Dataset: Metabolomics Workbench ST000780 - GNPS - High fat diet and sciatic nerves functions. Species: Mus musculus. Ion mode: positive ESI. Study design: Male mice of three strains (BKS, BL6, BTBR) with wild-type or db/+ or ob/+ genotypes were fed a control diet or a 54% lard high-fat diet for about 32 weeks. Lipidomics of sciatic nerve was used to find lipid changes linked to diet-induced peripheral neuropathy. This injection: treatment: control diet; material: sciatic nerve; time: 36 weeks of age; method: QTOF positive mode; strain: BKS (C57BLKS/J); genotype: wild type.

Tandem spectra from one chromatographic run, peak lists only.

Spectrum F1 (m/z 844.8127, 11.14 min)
184.0736:100 545.4492:8 545.5247:16 547.4715:46 547.5425:54 549.5520:6 571.5431:6 573.4846:67 573.5549:24 599.4949:7 601.5198:7 659.5942:16 827.7076:9 827.7673:10

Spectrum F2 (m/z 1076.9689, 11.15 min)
521.4561:8 523.4751:6 547.4698:13 549.4855:30 551.5011:15 575.5014:8 577.5146:11 777.6866:3 803.7032:17 831.7365:3 882.7549:10 991.8545:4 1059.9348:7 1076.9652:100

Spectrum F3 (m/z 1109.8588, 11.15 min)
116.9690:5 134.9792:1 195.0358:100 873.6901:1 915.7828:2 951.8489:1 1106.3519:2 1109.8586:78

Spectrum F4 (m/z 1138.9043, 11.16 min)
164.0064:1 195.0357:5 196.0390:2 414.2798:1 459.2456:6 502.2869:42 575.4956:1 603.5327:2 752.5519:28 839.7405:3 856.7493:1 944.7985:1 1121.9862:1 1138.8981:100

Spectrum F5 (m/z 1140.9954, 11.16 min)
502.2844:7 503.2878:7 575.5004:6 585.4835:5 587.5016:11 589.5129:4 601.5141:4 603.5290:7 753.5578:4 841.7194:17 843.7366:4 867.7333:32 869.7515:16 1140.9965:100

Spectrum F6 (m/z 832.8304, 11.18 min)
97.1022:1 237.2205:2 257.2478:2 265.2511:1 533.5261:90 535.5431:60 559.5406:43 561.5579:100 587.5759:3 717.6793:1 815.7805:7

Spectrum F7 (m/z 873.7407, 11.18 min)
59.0629:7 184.0737:86 185.0771:11 573.4851:42 574.4885:81 575.5016:52 576.5046:100 591.5645:5 599.5016:10 600.5034:27 601.5158:40 602.5189:90 688.6328:15 856.7374:42

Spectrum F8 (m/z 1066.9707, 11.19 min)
100.1131:6 184.0730:3 195.0359:2 784.7573:1 810.7485:1 812.7791:1 871.6823:1 872.7037:51 896.7965:1 1063.5737:1 1066.9623:100

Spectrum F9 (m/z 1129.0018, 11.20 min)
547.4678:3 549.4847:5 573.4844:16 575.5010:30 577.5162:15 599.5005:4 601.5161:17 603.5313:12 829.7228:18 831.7347:4 855.7379:35 857.7521:11 1111.9766:7 1128.9999:100

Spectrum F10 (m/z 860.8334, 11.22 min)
559.5451:5 560.5438:12 561.4818:4 561.5500:22 562.5609:26 563.5015:4 563.5625:30 575.4943:9 587.4948:3 589.5186:6 589.5690:4 675.6237:11 843.7983:7 860.8221:100

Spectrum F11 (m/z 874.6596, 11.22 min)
184.0737:3 263.2382:1 265.2527:2 339.2883:1 573.4868:2 574.4893:2 575.4996:100 576.5075:2 577.5150:38 601.5150:44 602.5210:2 603.5306:46 689.6392:21 857.7525:10

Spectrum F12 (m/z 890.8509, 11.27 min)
549.4862:2 563.5366:5 575.4999:17 577.5153:2 589.5504:4 591.5659:100 593.5818:38 603.5316:12 617.5826:35 619.5978:49 631.5613:2 645.6143:4 873.8207:17 890.8421:34

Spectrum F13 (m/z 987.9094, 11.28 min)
576.5000:1 603.5310:19 604.5344:30 631.5589:3 632.5651:5 659.5908:3 660.5966:6 687.6242:29 688.6275:56 690.6452:1 716.6616:1 970.8788:6 984.7252:1 987.9039:100

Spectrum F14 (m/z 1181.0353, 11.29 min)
237.0831:2 599.5001:13 601.5164:18 603.5297:13 687.6241:1 688.6274:3 863.7370:3 879.7432:1 881.7539:54 883.7687:11 907.7701:2 909.7742:2 1164.0006:3 1181.0330:100

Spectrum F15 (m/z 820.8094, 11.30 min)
521.4521:21 521.5254:42 523.4702:8 547.4662:37 547.5416:91 548.4714:4 549.4835:75 549.5561:60 561.5558:6 575.4980:29 575.5736:17 577.5156:6 803.7715:5 820.8008:100

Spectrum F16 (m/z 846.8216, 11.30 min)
184.0737:6 547.5406:96 549.4828:9 549.5563:67 573.4852:13 573.5562:45 575.5001:97 575.5709:64 601.5151:14 661.6073:24 788.6125:7 829.7208:12 829.7930:6 846.8134:100

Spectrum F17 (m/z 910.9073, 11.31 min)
267.2676:1 552.5054:1 580.5378:1 607.5626:34 608.5652:96 609.5680:100 636.5958:3 637.5982:4 907.9389:2

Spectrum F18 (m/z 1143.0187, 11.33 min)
575.4999:6 577.5152:8 587.4972:16 589.5143:5 601.5211:2 603.5345:6 613.5178:2 615.5311:5 843.7461:11 869.7556:34 871.7778:5 948.8434:5 1125.9674:2 1143.0157:100

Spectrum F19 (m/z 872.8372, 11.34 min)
184.0737:77 263.2374:4 573.4858:85 573.5557:48 575.5010:100 575.5717:66 577.5165:6 599.4999:31 601.5176:91 687.6237:16 837.7264:5 855.7380:32 855.8091:8 869.9340:4

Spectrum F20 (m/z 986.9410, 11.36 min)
575.5023:11 601.5172:34 603.5319:63 629.5468:4 631.5638:6 659.5948:9 685.6135:5 687.6237:100 689.6412:40 713.6426:7 715.6574:8 951.8716:2 969.8807:17 983.7319:3

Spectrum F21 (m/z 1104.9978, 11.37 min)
547.4748:2 549.4850:20 551.5027:18 575.5012:23 577.5143:35 579.5357:2 603.5407:1 803.7197:1 805.7222:4 831.7393:20 910.7966:3 1019.8891:1 1087.9869:5 1105.0023:100

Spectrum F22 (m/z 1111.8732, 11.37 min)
116.9689:3 195.0362:64 253.0909:6 549.4851:3 551.5059:5 575.5074:4 600.5084:5 939.8480:3 965.8491:7 966.8653:4 1076.8048:4 1095.0271:5 1108.4204:4 1111.8861:100

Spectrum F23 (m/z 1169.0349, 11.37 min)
575.5021:3 587.5021:9 599.4930:2 601.5145:4 603.5275:7 613.5189:5 615.5343:8 851.7395:2 869.7505:27 871.7764:4 895.7709:21 897.7831:7 912.8017:2 1169.0323:100

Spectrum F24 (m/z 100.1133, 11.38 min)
53.0416:4 55.0577:100 58.0675:1 83.0878:70 100.1143:50

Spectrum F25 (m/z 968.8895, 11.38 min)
599.4971:18 619.5951:5 619.6155:2 627.5335:3 641.5702:2 645.6121:5 669.6112:25 671.6282:100 673.6461:23 683.6072:2 697.6486:3 951.8647:41

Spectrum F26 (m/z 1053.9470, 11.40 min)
59.0631:4 116.9688:1 195.0356:19 196.0450:1 237.0773:1 859.6959:2 881.7284:1 891.8486:1 913.8060:1 965.8458:1 968.8566:1 993.8516:1 1036.8982:1 1053.9451:100

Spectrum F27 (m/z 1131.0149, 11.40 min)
549.4805:4 551.4999:3 573.4860:1 575.5010:25 577.5165:29 601.5145:13 603.5318:14 605.5461:2 831.7366:10 839.7499:1 857.7513:28 859.7699:2 1113.9885:5 1131.0178:100

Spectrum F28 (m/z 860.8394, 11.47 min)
265.2533:2 533.5267:3 559.5438:2 561.4836:2 561.5571:99 563.5032:1 563.5723:21 575.4991:2 587.5723:16 589.5185:1 589.5899:24 675.6246:4 843.8107:5 860.8360:100

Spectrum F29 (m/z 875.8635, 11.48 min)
575.5003:53 575.5720:9 576.5038:100 576.5727:14 577.5163:20 578.5193:35 593.5828:4 601.5156:19 602.5189:43 603.5303:21 604.5347:44 619.6003:5 690.6443:29 858.7504:14

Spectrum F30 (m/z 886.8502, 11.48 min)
184.0738:5 263.2373:1 265.2546:1 559.5435:3 561.5609:2 587.4922:2 587.5715:48 589.5141:2 589.5878:63 601.5142:4 615.5959:2 615.6215:1 869.8278:8 886.8513:100
